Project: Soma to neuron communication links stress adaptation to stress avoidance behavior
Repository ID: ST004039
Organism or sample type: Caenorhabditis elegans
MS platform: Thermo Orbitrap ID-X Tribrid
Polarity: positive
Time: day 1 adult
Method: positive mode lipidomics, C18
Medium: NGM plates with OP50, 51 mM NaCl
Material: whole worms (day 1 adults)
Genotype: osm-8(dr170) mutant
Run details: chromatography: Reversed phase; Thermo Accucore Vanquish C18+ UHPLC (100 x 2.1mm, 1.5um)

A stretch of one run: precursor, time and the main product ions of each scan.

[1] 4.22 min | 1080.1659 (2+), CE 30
1080.1776: 1.000
216.1228: 0.758
184.1700: 0.503
202.1076: 0.375
166.1595: 0.360
285.1821: 0.358
832.0208: 0.252
831.5241: 0.202
298.2026: 0.200
974.1078: 0.196
367.2576: 0.173
1579.9608: 0.163
1863.1626: 0.161
360.1637: 0.158
1977.1899: 0.148
568.3613: 0.133
731.4715: 0.109
930.0845: 0.107
1676.8127: 0.105
385.2698: 0.104
256.1968: 0.102
567.3652: 0.102

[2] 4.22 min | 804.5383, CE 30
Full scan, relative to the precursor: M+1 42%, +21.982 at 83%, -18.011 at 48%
184.0732: 1.000
185.0764: 0.022

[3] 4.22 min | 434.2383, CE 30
88.1121: 1.000
202.1076: 0.835
143.0942: 0.677
74.0965: 0.664
123.1172: 0.526
99.0442: 0.452
184.0732: 0.437
380.4526: 0.400
271.2688: 0.399
53.9131: 0.338

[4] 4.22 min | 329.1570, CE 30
255.1207: 1.000
147.3475: 0.908
64.4037: 0.880
130.1698: 0.836
55.7632: 0.791

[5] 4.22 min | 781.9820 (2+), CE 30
216.1230: 1.000
781.9835: 0.586
184.0733: 0.327
298.2016: 0.251
202.1070: 0.218
533.3309: 0.196
285.1819: 0.195
391.7433: 0.179
1265.7675: 0.168
499.3013: 0.167
674.9216: 0.166
166.1589: 0.166
485.2864: 0.159
675.4200: 0.151
982.5837: 0.151
574.3726: 0.146
533.8334: 0.146
217.1259: 0.123
1266.7703: 0.122
581.3780: 0.113
699.4062: 0.106
284.1857: 0.102

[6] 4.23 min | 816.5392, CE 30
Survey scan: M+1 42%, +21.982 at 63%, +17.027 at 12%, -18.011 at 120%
184.0731: 1.000
185.0759: 0.044
86.0965: 0.038
816.5375: 0.030

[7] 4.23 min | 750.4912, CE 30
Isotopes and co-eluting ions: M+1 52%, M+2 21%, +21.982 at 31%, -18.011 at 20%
184.0732: 1.000
84.0806: 0.028
86.0964: 0.027
669.9686: 0.025
184.0946: 0.024
739.5342: 0.022

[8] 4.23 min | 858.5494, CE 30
184.0732: 1.000
185.0768: 0.033
675.4574: 0.021

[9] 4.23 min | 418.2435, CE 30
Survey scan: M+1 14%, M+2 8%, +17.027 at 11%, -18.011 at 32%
88.1122: 1.000
161.8933: 0.630
268.2268: 0.536
59.0602: 0.520
93.0992: 0.518
157.0874: 0.485
97.0644: 0.449
147.8296: 0.426

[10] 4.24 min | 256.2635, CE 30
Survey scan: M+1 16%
256.2625: 1.000
82.3833: 0.073
236.1202: 0.073

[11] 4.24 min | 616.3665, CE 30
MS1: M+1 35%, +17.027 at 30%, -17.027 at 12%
119.0851: 1.000
506.0236: 0.222
382.8690: 0.199
84.5850: 0.186

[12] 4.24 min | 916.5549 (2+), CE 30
184.0732: 1.000
916.5638: 0.193
598.3007: 0.055
617.9125: 0.053
184.1718: 0.052
476.8193: 0.044
274.6012: 0.043
1352.9341: 0.041
537.5977: 0.041
1285.8850: 0.034
306.3614: 0.033
679.4417: 0.033

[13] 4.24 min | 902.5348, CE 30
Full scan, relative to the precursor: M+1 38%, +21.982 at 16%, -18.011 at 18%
184.0732: 1.000
185.0769: 0.077
865.5583: 0.077
587.6755: 0.038
244.9717: 0.035
144.1300: 0.034
173.9587: 0.033
245.2992: 0.032
258.1971: 0.031

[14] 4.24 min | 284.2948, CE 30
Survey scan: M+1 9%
284.2948: 1.000
125.0397: 0.103
105.8594: 0.103
282.2011: 0.097

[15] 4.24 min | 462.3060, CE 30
88.1117: 1.000
102.1281: 0.688
99.0435: 0.511
194.8165: 0.462
95.0853: 0.364
143.0942: 0.359

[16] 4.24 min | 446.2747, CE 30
88.1120: 1.000
102.1278: 0.475
252.1287: 0.376
74.9797: 0.342
166.9459: 0.339

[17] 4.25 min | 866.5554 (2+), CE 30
866.5566: 1.000
216.1228: 0.579
184.1694: 0.491
184.0732: 0.258
285.1811: 0.212
202.1072: 0.207
166.1588: 0.177
298.2011: 0.166
759.4953: 0.133
617.9058: 0.121
759.9973: 0.121
1151.7323: 0.113
385.2697: 0.111
1435.9104: 0.110
715.9601: 0.110
499.3011: 0.108
1434.9098: 0.108
658.9452: 0.108
716.4632: 0.104
367.2594: 0.097
485.2848: 0.096
618.4072: 0.095

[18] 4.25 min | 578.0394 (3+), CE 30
578.0396: 1.000
216.1230: 0.574
507.0012: 0.426
202.1076: 0.416
284.6833: 0.400
506.6646: 0.364
334.7281: 0.340
485.2880: 0.292
391.7442: 0.267
476.3166: 0.231
285.1829: 0.223
284.1855: 0.217
184.1683: 0.215
325.7230: 0.191
699.4116: 0.176
585.3752: 0.174
507.3344: 0.155
426.2693: 0.151
392.2446: 0.146
868.5530: 0.138
717.9562: 0.136
335.2284: 0.133

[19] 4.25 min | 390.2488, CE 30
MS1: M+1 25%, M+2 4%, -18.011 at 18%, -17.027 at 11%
149.0235: 1.000
88.1118: 0.612
169.0863: 0.476
184.0722: 0.444
71.9096: 0.355
62.9970: 0.348
332.3540: 0.343
69.9228: 0.337
97.0646: 0.336

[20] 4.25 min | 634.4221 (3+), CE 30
184.0732: 1.000
634.4211: 0.842
476.3181: 0.307
476.8176: 0.226
375.7647: 0.214
868.5549: 0.192
334.7263: 0.185
184.1688: 0.164
202.1077: 0.157
534.3618: 0.156
869.5598: 0.136
601.0594: 0.131
325.7243: 0.130
493.3891: 0.113
285.1831: 0.111
376.2709: 0.109
601.3941: 0.098
485.2860: 0.089
284.1856: 0.088
585.3807: 0.083
426.2735: 0.080
284.6851: 0.077

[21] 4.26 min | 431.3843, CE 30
59.0602: 1.000
195.8897: 0.831
63.0429: 0.776
108.0382: 0.724
58.8935: 0.694

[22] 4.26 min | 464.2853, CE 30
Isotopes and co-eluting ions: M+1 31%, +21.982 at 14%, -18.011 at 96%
88.1122: 1.000
127.4749: 0.660
277.8301: 0.496
65.6646: 0.484
308.5427: 0.484
105.4977: 0.464
53.7822: 0.441

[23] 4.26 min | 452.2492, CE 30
239.1490: 1.000
133.0860: 0.920
89.0597: 0.675
177.1117: 0.494
132.9439: 0.372

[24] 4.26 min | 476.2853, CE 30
202.1074: 1.000
123.1168: 0.963
347.4267: 0.643
69.0142: 0.632
107.8858: 0.556
149.8391: 0.550
452.3737: 0.516
153.9581: 0.507

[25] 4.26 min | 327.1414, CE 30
123.0801: 1.000
284.2971: 0.908
281.7571: 0.838
56.9624: 0.813

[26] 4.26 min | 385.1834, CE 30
137.0576: 1.000
97.0645: 0.986
184.0739: 0.828
88.1118: 0.778

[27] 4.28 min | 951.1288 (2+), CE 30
951.1273: 1.000
184.1693: 0.602
801.0345: 0.239
759.9968: 0.167
800.5353: 0.156
385.2690: 0.146
285.1815: 0.144
759.4954: 0.139
1434.9139: 0.131
166.1588: 0.118
1435.9028: 0.104
801.5375: 0.103
658.9479: 0.101
1718.1005: 0.101
202.1081: 0.098
467.3471: 0.093
1719.0820: 0.089
659.4501: 0.086
901.5938: 0.086
617.9044: 0.080
367.2633: 0.079
302.1960: 0.079

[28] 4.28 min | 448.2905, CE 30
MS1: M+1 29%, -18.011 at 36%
88.1121: 1.000
97.0649: 0.301
215.8346: 0.262
134.9498: 0.246

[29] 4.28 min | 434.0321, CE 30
88.1121: 1.000
59.0602: 0.628
202.1076: 0.614
123.1172: 0.548
284.6840: 0.467
143.0934: 0.414
123.0801: 0.348
136.0409: 0.332
140.0783: 0.292

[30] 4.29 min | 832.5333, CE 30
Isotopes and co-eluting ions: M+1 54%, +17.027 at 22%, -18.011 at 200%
184.0732: 1.000
185.0770: 0.056

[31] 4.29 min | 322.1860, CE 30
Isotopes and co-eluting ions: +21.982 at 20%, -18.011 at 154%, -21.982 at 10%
132.8517: 1.000
251.4679: 0.961
51.2240: 0.859
160.6543: 0.854
198.3524: 0.772

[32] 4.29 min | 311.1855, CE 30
123.0804: 1.000
58.6938: 0.783
193.3809: 0.717
195.8083: 0.647
51.6064: 0.635

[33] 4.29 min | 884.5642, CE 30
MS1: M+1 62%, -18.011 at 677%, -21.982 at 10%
184.0731: 1.000
884.5632: 0.059
184.0520: 0.035
701.4780: 0.026
185.0765: 0.024
461.0239: 0.021
184.0948: 0.021

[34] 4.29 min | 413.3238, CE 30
413.3238: 1.000
88.1121: 0.319
91.0859: 0.272
162.8544: 0.271
126.8807: 0.271
393.6666: 0.261
247.9631: 0.257

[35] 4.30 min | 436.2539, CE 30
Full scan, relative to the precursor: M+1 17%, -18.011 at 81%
99.0438: 1.000
60.3513: 0.970
331.9849: 0.938
126.6538: 0.837
107.4363: 0.742
88.1263: 0.730
96.6675: 0.726
59.0604: 0.721

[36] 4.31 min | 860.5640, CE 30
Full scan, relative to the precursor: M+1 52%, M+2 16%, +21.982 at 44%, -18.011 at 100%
184.0731: 1.000
185.0768: 0.042
860.5601: 0.028
125.0000: 0.025
677.4655: 0.024

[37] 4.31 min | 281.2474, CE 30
104.9920: 1.000
281.2453: 0.506
62.9354: 0.494
211.0422: 0.417

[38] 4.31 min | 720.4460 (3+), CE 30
184.0732: 1.000
720.4520: 0.406
216.1226: 0.191
202.1074: 0.155
649.4081: 0.131
476.3171: 0.129
932.0737: 0.085
184.1689: 0.075
285.1826: 0.067
485.2851: 0.058
649.0848: 0.055
620.3817: 0.050
620.7155: 0.049
356.7064: 0.049
166.1588: 0.048
688.1002: 0.048
375.7710: 0.048
768.4592: 0.048
284.6837: 0.045
298.2019: 0.045
467.3477: 0.043
151.3687: 0.043

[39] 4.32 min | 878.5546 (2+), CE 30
184.0732: 1.000
878.5504: 0.104
819.4597: 0.064
695.4855: 0.060
185.0757: 0.043
1622.0494: 0.031
1500.9843: 0.031
156.3777: 0.027
343.1197: 0.026
189.3637: 0.024
540.1087: 0.024

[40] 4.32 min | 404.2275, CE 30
88.1119: 1.000
266.8840: 0.465
295.4023: 0.413
56.5207: 0.399
53.0991: 0.395
98.7023: 0.383

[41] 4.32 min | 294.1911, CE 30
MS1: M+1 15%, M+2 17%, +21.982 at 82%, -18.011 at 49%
88.5976: 1.000
277.1772: 0.964
68.7916: 0.954
109.9268: 0.943
162.6003: 0.890
129.7512: 0.837
121.5596: 0.826

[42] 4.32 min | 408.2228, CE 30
195.1221: 1.000
113.0597: 0.756
89.0595: 0.542
251.1609: 0.505
143.9111: 0.451

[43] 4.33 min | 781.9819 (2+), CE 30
216.1229: 1.000
781.9824: 0.896
184.0732: 0.519
298.2011: 0.498
202.1073: 0.373
285.1818: 0.339
674.9223: 0.322
675.4236: 0.301
533.3322: 0.287
166.1590: 0.235
391.7437: 0.223
1265.7632: 0.214
499.3015: 0.205
574.3716: 0.201
284.6831: 0.199
982.5839: 0.197
485.2855: 0.191
533.8341: 0.177
1266.7632: 0.174
284.1857: 0.172
325.7225: 0.160
699.4059: 0.146

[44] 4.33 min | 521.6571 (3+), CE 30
216.1239: 1.000
521.6594: 0.593
391.7468: 0.510
284.6838: 0.492
699.4111: 0.492
450.2847: 0.486
450.6176: 0.345
485.2929: 0.342
379.2507: 0.338
184.1316: 0.311
284.1854: 0.301
888.1523: 0.292
832.8793: 0.286
253.2764: 0.266
166.1594: 0.258
640.8596: 0.253
242.4600: 0.229

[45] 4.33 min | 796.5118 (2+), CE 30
184.0731: 1.000
778.5204: 0.120
796.5118: 0.080
779.0246: 0.071
166.1593: 0.025

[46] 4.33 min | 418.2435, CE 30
88.1120: 1.000
113.0594: 0.502
99.0447: 0.353
97.0641: 0.348
66.0352: 0.296

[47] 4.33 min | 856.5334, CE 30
184.0731: 1.000
185.0766: 0.047
124.9994: 0.027

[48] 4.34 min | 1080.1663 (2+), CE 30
1080.1689: 1.000
184.1696: 0.540
216.1232: 0.462
285.1816: 0.288
166.1597: 0.280
202.1085: 0.235
485.2879: 0.187
930.0726: 0.164
690.4419: 0.160
1081.6726: 0.158
385.2686: 0.148
689.9456: 0.145
873.0436: 0.133
298.2010: 0.125
1484.7051: 0.124
781.4906: 0.115
870.7401: 0.114
153.5473: 0.107
973.0806: 0.106
644.3564: 0.102
204.5531: 0.095

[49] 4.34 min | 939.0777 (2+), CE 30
939.0797: 1.000
184.0733: 0.667
216.1239: 0.445
246.1332: 0.387
285.1825: 0.339
202.1069: 0.293
284.1872: 0.292
485.2880: 0.233
255.3750: 0.217
1636.3313: 0.210
298.2008: 0.205
1555.1995: 0.194
1579.0374: 0.187
166.1594: 0.184
160.0156: 0.183
235.6721: 0.165

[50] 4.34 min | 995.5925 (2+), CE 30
216.1227: 1.000
995.5900: 0.906
298.2008: 0.413
166.1590: 0.232
1692.9821: 0.227
202.1078: 0.208
285.1811: 0.207
888.5347: 0.202
499.3039: 0.169
889.0383: 0.161
1693.9917: 0.146
787.9859: 0.145
746.9424: 0.133
1409.8208: 0.112
533.3369: 0.107
367.2604: 0.104
391.7443: 0.102
485.2893: 0.101
605.3537: 0.087
699.4000: 0.084
463.7638: 0.082
782.4822: 0.078

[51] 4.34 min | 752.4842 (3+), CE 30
752.4841: 1.000
184.0732: 0.942
312.7146: 0.255
216.1227: 0.254
202.1068: 0.219
681.1144: 0.138
285.1824: 0.108
485.2857: 0.107
341.2442: 0.096
284.1870: 0.087
313.2165: 0.087
166.1591: 0.083
982.5882: 0.079
680.7796: 0.078
614.4152: 0.077
586.7175: 0.073
681.4512: 0.070
979.6385: 0.070
454.3042: 0.062
586.3836: 0.061
298.2017: 0.061
595.8973: 0.058

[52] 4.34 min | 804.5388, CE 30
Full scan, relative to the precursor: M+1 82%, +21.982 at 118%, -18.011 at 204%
184.0731: 1.000
86.0965: 0.040
184.0519: 0.036

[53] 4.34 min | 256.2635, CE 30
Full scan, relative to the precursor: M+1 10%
256.2638: 1.000
76.6061: 0.100
84.5681: 0.100
139.7771: 0.100
96.2943: 0.095
221.1178: 0.081
144.8711: 0.081

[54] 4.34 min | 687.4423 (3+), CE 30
687.4419: 1.000
184.0730: 0.798
202.1075: 0.302
216.1228: 0.258
615.7311: 0.223
184.1693: 0.172
1241.2167: 0.162
391.7459: 0.162
567.3658: 0.144
285.1827: 0.138
347.7351: 0.125
200.8332: 0.117

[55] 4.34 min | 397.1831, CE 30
163.8897: 1.000
208.8123: 0.984
59.0603: 0.846
52.4661: 0.835

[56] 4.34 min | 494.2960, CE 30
59.0602: 1.000
88.1124: 0.776
104.8586: 0.641
53.9004: 0.634

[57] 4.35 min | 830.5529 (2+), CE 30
184.0732: 1.000
830.5498: 0.129
185.0761: 0.032

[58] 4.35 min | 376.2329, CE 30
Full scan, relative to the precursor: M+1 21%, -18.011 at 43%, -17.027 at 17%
88.1120: 1.000
59.0604: 0.577
184.0741: 0.515
99.0439: 0.493
64.0068: 0.457
113.0603: 0.417
111.0804: 0.401

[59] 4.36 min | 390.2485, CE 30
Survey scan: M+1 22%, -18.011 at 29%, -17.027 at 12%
149.0236: 1.000
184.0735: 0.807
88.1120: 0.632
212.8168: 0.220

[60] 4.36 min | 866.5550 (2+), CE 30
184.0731: 1.000
866.5532: 0.175
807.4601: 0.068
683.4756: 0.062
184.0519: 0.043
755.4595: 0.026
350.3104: 0.024

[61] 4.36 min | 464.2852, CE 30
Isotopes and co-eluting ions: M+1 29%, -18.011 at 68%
123.1170: 1.000
123.0811: 0.926

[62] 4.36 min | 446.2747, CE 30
88.1121: 1.000
98.0790: 0.306
73.0479: 0.293
68.9239: 0.267
113.0303: 0.251

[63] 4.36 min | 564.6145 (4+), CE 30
564.6147: 1.000
173.0817: 0.484
202.1069: 0.455
284.6840: 0.311
775.4777: 0.300
894.3093: 0.275
358.2851: 0.268
218.9448: 0.259
430.6530: 0.252
485.2870: 0.247
524.2952: 0.245
